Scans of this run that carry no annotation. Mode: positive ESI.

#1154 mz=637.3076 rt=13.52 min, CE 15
m/z, Intensity
102.1297, 625
106.9449, 302
110.0721, 560
110.8446, 345
113.9368, 555
120.0817, 308
129.1022, 761
143.1140, 348
145.1195, 406
165.8349, 280
166.0867, 265
188.0495, 265
222.1293, 445
234.1436, 378
323.3769, 259
392.7551, 358
505.8450, 280
552.2575, 298
563.9848, 310
590.7395, 260
631.3040, 346
637.3053, 1000

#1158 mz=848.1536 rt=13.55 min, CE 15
m/z, Intensity
110.0727, 741
129.0668, 350
129.1044, 1000
136.0627, 639
176.0735, 333
201.9787, 445
235.1184, 330
604.2592, 330
777.9130, 315
789.2396, 333
796.1263, 433
799.8638, 521
805.8044, 398
807.1207, 498
807.7166, 348
810.5465, 404
819.9255, 377
821.2372, 451
825.1526, 468
827.0989, 398
831.7519, 521
837.1808, 369

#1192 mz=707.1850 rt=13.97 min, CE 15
m/z, Intensity
110.0709, 9
129.1007, 9
705.1736, 6
705.1930, 6
707.1846, 1000

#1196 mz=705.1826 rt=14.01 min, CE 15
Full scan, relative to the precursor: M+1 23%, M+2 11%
m/z, Intensity
705.1840, 1000

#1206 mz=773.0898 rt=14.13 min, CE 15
m/z, Intensity
101.0704, 530
110.0731, 1000
129.1028, 949
130.0489, 495
173.1308, 440
197.1255, 483
226.1223, 388
231.0461, 395
240.0923, 344
240.1357, 452
545.2599, 452
632.3441, 436
661.3375, 385
727.4823, 369
729.1030, 420
741.9788, 617
744.3752, 738
747.2607, 507
753.8291, 656
757.9084, 467
764.8895, 424
766.9218, 463

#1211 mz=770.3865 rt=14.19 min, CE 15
m/z, Intensity
110.0727, 836
115.0864, 334
127.0867, 409
129.0650, 412
129.1006, 1000
129.1058, 531
130.0502, 388
141.1059, 439
266.1268, 521
403.4872, 333
445.2363, 404
666.2948, 413
716.0226, 355
722.3507, 485
722.6053, 413
725.1809, 333
730.4961, 558
734.3558, 344
745.8408, 366
747.3576, 388
752.7106, 384
765.8983, 362

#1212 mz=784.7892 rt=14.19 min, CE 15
m/z, Intensity
110.0721, 1000
129.0641, 560
129.1047, 682
153.1023, 660
184.0755, 631
235.1042, 626
347.6816, 585
667.3118, 701
709.8759, 528
719.6865, 535
725.5103, 585
726.4238, 591
730.1135, 585
734.8370, 635
735.3549, 572
743.6154, 755
751.3476, 604
754.0062, 528
759.8870, 616
759.9809, 629
762.3625, 604
769.2374, 609

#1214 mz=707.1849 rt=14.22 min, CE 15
m/z, Intensity
106.1238, 24
110.0729, 26
112.0975, 23
123.8540, 24
129.1013, 27
129.1058, 40
130.0487, 21
134.8293, 21
184.1276, 31
234.8393, 25
256.1784, 34
270.8152, 22
295.0582, 58
333.1682, 23
363.2340, 27
408.1871, 26
652.1548, 25
678.4973, 29
682.3583, 21
690.8502, 25
705.1790, 27
707.1851, 1000

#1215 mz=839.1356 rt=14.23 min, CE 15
m/z, Intensity
110.0722, 1000
129.1039, 570
235.1167, 256
705.1771, 265
753.3388, 259
765.0528, 387
779.5687, 267
806.8605, 298
809.3785, 257
812.8937, 290
816.9178, 359
816.9995, 391
819.0013, 300
820.1567, 267
824.2113, 344
828.6478, 265
830.8231, 447
832.3948, 377
832.7021, 323
834.4091, 445
836.0778, 273
836.9331, 326

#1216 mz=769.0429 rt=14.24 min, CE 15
m/z, Intensity
110.0723, 1000
115.0904, 459
120.0802, 455
129.1019, 986
136.0768, 907
169.1330, 467
186.1243, 504
643.1153, 422
647.3419, 467
653.8749, 476
690.8036, 492
697.3617, 779
724.1207, 500
724.8682, 410
725.3341, 458
727.9772, 652
738.0273, 857
738.1097, 459
746.0832, 398
752.5298, 459
762.0272, 467
766.1776, 402

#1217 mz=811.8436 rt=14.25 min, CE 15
m/z, Intensity
110.0723, 988
120.0820, 464
129.1026, 1000
136.0763, 554
169.1326, 566
197.1289, 414
235.1212, 554
679.5063, 534
711.3566, 749
729.6076, 438
753.8022, 462
758.3492, 458
759.3569, 522
792.0792, 502
798.2682, 406
799.4219, 574
803.0529, 813
803.2728, 689
803.4352, 497
805.0621, 666
809.1030, 510
810.0357, 514

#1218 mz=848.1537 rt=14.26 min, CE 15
m/z, Intensity
110.0720, 1000
120.0816, 242
129.1021, 347
130.0488, 335
702.1689, 238
712.1741, 270
721.3632, 244
722.1544, 357
767.2553, 321
775.8802, 252
777.3553, 282
780.6370, 280
784.8685, 340
789.9144, 412
806.0460, 484
826.0735, 252
827.1566, 289
834.0983, 259
840.4339, 297
845.5773, 582
845.8066, 246
846.2459, 584

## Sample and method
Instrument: Waters SYNAPT G2-S
